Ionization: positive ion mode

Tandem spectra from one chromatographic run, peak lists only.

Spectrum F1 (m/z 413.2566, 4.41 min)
ms2 <- data.frame(mz = c(195.1194, 203.0305, 216.9076, 231.1201, 253.2259, 275.1058, 281.0227, 288.9376, 301.1412, 317.9494, 341.2083, 351.1496, 383.3523, 387.9862),
  relInt = c(64, 64, 58, 55, 58, 56, 56, 100, 100, 89, 98, 55, 56, 95))

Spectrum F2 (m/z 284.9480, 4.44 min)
ms2 <- data.frame(mz = c(195.0851, 195.1707, 197.0421, 197.0786, 200.9506, 202.0610, 214.9304, 217.0023, 224.9459, 245.0042, 245.1863, 245.9731, 251.1086, 283.2391),
  relInt = c(74, 64, 74, 69, 87, 82, 67, 69, 100, 97, 69, 67, 74, 79))

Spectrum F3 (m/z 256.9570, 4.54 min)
ms2 <- data.frame(mz = c(195.1065, 208.8850, 210.1147, 213.0092, 214.9371, 216.8332, 224.0583, 225.0263, 237.1326, 238.9938, 241.2211, 255.1441),
  relInt = c(82, 85, 79, 70, 73, 42, 73, 100, 82, 39, 91, 76))

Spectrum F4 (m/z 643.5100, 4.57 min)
ms2 <- data.frame(mz = c(198.9556, 200.9528, 216.9229, 226.9509, 236.9158, 284.9516, 342.9851, 394.9358, 399.0594, 410.9568, 437.1859, 470.8714, 517.9281, 599.8386),
  relInt = c(25, 18, 17, 100, 21, 19, 24, 13, 14, 16, 22, 14, 16, 13))

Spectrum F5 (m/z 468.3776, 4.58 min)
ms2 <- data.frame(mz = c(216.9268, 241.9253, 242.9359, 245.1239, 262.9207, 283.1759, 288.9182, 296.9576, 300.8951, 322.8546, 341.2120, 362.7495, 380.8627, 451.3611),
  relInt = c(61, 37, 46, 37, 42, 100, 43, 37, 37, 30, 44, 34, 30, 56))

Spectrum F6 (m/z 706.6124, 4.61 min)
ms2 <- data.frame(mz = c(199.1341, 216.9207, 226.9498, 226.9671, 232.9119, 242.9299, 243.9400, 267.1776, 267.1870, 368.9432, 398.8254, 435.9019, 599.9124, 655.8611),
  relInt = c(16, 16, 100, 26, 29, 18, 23, 17, 17, 19, 14, 16, 17, 15))

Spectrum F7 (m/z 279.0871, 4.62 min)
ms2 <- data.frame(mz = c(194.9975, 198.9030, 201.0463, 202.0523, 202.1045, 203.0671, 209.0996, 219.0539, 219.1227, 220.0595, 227.0862, 235.0205, 236.0330, 260.2579),
  relInt = c(14, 14, 85, 17, 15, 22, 14, 100, 17, 16, 14, 15, 16, 16))

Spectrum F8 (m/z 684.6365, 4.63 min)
ms2 <- data.frame(mz = c(198.9568, 226.9503, 264.2691, 280.3051, 292.2999, 293.2886, 294.9378, 298.3128, 310.3040, 311.3125, 328.3169, 362.9318, 443.8638, 666.6431),
  relInt = c(24, 100, 27, 19, 59, 26, 21, 22, 45, 38, 50, 19, 19, 56))

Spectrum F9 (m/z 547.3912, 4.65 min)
ms2 <- data.frame(mz = c(198.9569, 206.9064, 211.0270, 226.9491, 226.9707, 270.9475, 292.9329, 305.1362, 306.1428, 323.1510, 324.1536, 346.1626, 372.9086, 481.9086),
  relInt = c(6, 5, 11, 8, 6, 6, 7, 100, 15, 38, 11, 9, 5, 5))

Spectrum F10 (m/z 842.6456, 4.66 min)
ms2 <- data.frame(mz = c(200.9513, 200.9557, 216.9266, 226.9512, 294.9362, 325.2125, 362.9128, 368.8693, 376.9045, 468.8823, 706.6268, 707.6219, 707.6425, 801.5459),
  relInt = c(13, 9, 12, 100, 16, 9, 17, 9, 9, 10, 23, 13, 23, 12))

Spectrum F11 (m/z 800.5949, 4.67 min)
ms2 <- data.frame(mz = c(226.9508, 242.9264, 264.2396, 306.2796, 337.2709, 362.9288, 366.3728, 397.3680, 430.9208, 659.5548, 659.6014, 659.6873, 660.5986, 661.6030),
  relInt = c(14, 4, 3, 11, 3, 4, 4, 4, 3, 4, 100, 3, 37, 8))

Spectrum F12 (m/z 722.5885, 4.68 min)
ms2 <- data.frame(mz = c(198.9619, 225.0515, 226.9518, 242.9218, 256.9640, 286.9298, 293.2315, 331.9235, 390.8849, 405.8607, 408.9077, 430.9254, 483.2346, 676.8615),
  relInt = c(25, 13, 100, 18, 18, 15, 15, 21, 12, 15, 15, 13, 13, 15))

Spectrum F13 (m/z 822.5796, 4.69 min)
ms2 <- data.frame(mz = c(226.9505, 242.9168, 253.9520, 253.9602, 256.9604, 288.9448, 424.8893, 439.2270, 659.5961, 660.5911, 681.5750, 682.5889, 706.6287, 820.6044),
  relInt = c(100, 26, 12, 13, 16, 14, 13, 13, 48, 17, 41, 48, 30, 18))

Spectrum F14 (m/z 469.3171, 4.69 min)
ms2 <- data.frame(mz = c(194.9346, 196.1406, 200.9525, 226.9532, 227.9728, 232.8711, 262.9217, 283.1768, 284.1829, 284.9420, 332.9930, 344.9410, 401.3133, 411.8914),
  relInt = c(19, 12, 47, 33, 12, 13, 28, 100, 17, 15, 18, 13, 12, 12))

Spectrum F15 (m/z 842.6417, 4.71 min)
ms2 <- data.frame(mz = c(220.9296, 226.9530, 226.9698, 256.0031, 502.3026, 504.2502, 562.4233, 580.4153, 580.4327, 580.4512, 581.4435, 660.6165, 706.6301, 707.6320),
  relInt = c(12, 100, 13, 13, 16, 17, 12, 36, 44, 23, 12, 17, 62, 25))

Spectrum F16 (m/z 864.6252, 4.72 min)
ms2 <- data.frame(mz = c(226.9507, 226.9719, 388.8658, 480.8416, 659.5947, 659.6298, 660.6063, 681.5411, 681.5795, 682.5868, 683.5732, 805.5727, 806.5685, 806.5925),
  relInt = c(92, 20, 10, 12, 44, 10, 26, 11, 100, 41, 12, 59, 22, 11))

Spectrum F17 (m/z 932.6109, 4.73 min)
ms2 <- data.frame(mz = c(198.9561, 226.9541, 267.9254, 524.2935, 659.5911, 681.5799, 682.5828, 805.5712, 805.5859, 806.5743, 864.6624, 865.6440, 865.6723, 866.6617),
  relInt = c(30, 100, 14, 14, 16, 58, 31, 44, 40, 37, 49, 24, 22, 19))

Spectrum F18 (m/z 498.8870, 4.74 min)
ms2 <- data.frame(mz = c(218.9210, 225.0537, 226.9507, 228.9315, 240.9395, 265.9570, 283.1778, 305.9354, 331.9201, 333.9103, 400.9147, 418.4351, 430.8252, 457.8166),
  relInt = c(11, 16, 100, 14, 10, 13, 31, 9, 16, 10, 9, 10, 11, 10))

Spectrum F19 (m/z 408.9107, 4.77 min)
ms2 <- data.frame(mz = c(195.1248, 195.1386, 204.9567, 214.1793, 216.9230, 260.9380, 262.9670, 267.1786, 270.9928, 272.9783, 274.9433, 294.9273, 380.1878, 406.1633),
  relInt = c(100, 65, 29, 20, 40, 25, 19, 32, 20, 25, 34, 21, 22, 22))

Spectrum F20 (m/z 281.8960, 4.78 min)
ms2 <- data.frame(mz = c(197.0550, 197.9456, 202.0479, 203.0689, 208.1047, 214.9282, 216.9527, 221.0535, 239.0529, 250.1780, 265.3002, 280.0807, 280.0933, 280.1406),
  relInt = c(12, 11, 22, 12, 12, 12, 20, 12, 12, 100, 14, 24, 66, 13))

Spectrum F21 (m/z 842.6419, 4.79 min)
ms2 <- data.frame(mz = c(226.9535, 242.9254, 288.9184, 502.3232, 502.3355, 520.3372, 580.4348, 581.4634, 659.6127),
  relInt = c(99, 25, 29, 29, 37, 24, 100, 28, 38))

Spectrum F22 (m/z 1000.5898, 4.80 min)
ms2 <- data.frame(mz = c(226.9517, 294.9404, 540.8685, 576.5046, 634.8406, 715.5952, 800.8686, 805.5670, 806.5707, 864.6385, 864.6700, 865.6534, 865.6881, 966.1046),
  relInt = c(100, 10, 8, 9, 11, 9, 8, 19, 8, 39, 29, 24, 10, 8))

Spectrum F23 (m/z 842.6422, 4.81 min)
ms2 <- data.frame(mz = c(226.9494, 227.9535, 243.9390, 397.3748, 430.9106, 502.3307, 562.4232, 580.4262, 580.4490, 581.4357, 659.6060, 660.6140),
  relInt = c(100, 18, 21, 24, 26, 40, 38, 44, 23, 23, 19, 23))

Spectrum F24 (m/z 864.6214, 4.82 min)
ms2 <- data.frame(mz = c(226.9520, 242.9295, 246.9476, 362.9308, 403.8982, 465.2343, 466.2357, 659.5970, 661.5957, 681.5769, 682.5746, 805.5639, 805.5923, 806.5862),
  relInt = c(90, 11, 13, 13, 12, 14, 11, 65, 12, 100, 24, 12, 17, 31))

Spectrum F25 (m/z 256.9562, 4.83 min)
ms2 <- data.frame(mz = c(201.2024, 203.0043, 206.1682, 207.7847, 219.0501, 219.2133, 226.1759, 235.9977, 239.1476, 240.2259, 242.1492, 245.1983),
  relInt = c(52, 59, 89, 63, 93, 85, 100, 44, 85, 37, 93, 37))

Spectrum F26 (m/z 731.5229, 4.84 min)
ms2 <- data.frame(mz = c(198.9536, 200.9522, 226.9521, 242.9335, 246.9440, 272.8990, 278.8929, 320.9406, 362.9227, 392.8778, 392.9412, 402.8845, 610.8088, 713.5753),
  relInt = c(13, 35, 100, 16, 13, 11, 12, 14, 12, 18, 12, 11, 12, 16))

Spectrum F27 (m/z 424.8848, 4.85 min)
ms2 <- data.frame(mz = c(195.1185, 216.9343, 220.9338, 220.9597, 220.9710, 226.9527, 230.9107, 239.1466, 239.1681, 245.1157, 288.9227, 288.9507, 350.9121, 423.1985),
  relInt = c(33, 17, 100, 18, 18, 31, 14, 50, 21, 19, 84, 15, 14, 19))

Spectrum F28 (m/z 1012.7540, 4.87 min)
ms2 <- data.frame(mz = c(198.9516, 200.9571, 226.9537, 242.9306, 266.9417, 294.9387, 362.9303, 436.8561, 498.8952, 509.9034, 575.4955, 801.7325, 864.6496, 866.8344),
  relInt = c(14, 12, 100, 13, 13, 13, 23, 15, 15, 12, 12, 11, 17, 12))

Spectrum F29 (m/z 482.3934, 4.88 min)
ms2 <- data.frame(mz = c(225.0515, 226.9544, 232.9081, 262.9194, 278.8840, 278.8969, 283.1797, 283.2068, 284.1794, 298.9937, 347.9490, 368.8798, 388.0001, 396.8807),
  relInt = c(16, 19, 13, 13, 16, 27, 100, 17, 18, 20, 11, 13, 12, 13))

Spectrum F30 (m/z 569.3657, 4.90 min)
ms2 <- data.frame(mz = c(226.9540, 265.0031, 272.9412, 294.9404, 308.9297, 332.8617, 356.9144, 362.9309, 371.2220, 388.9175, 430.9110, 436.8755, 452.8514, 458.8976),
  relInt = c(100, 14, 11, 14, 17, 12, 14, 23, 37, 11, 17, 11, 11, 14))
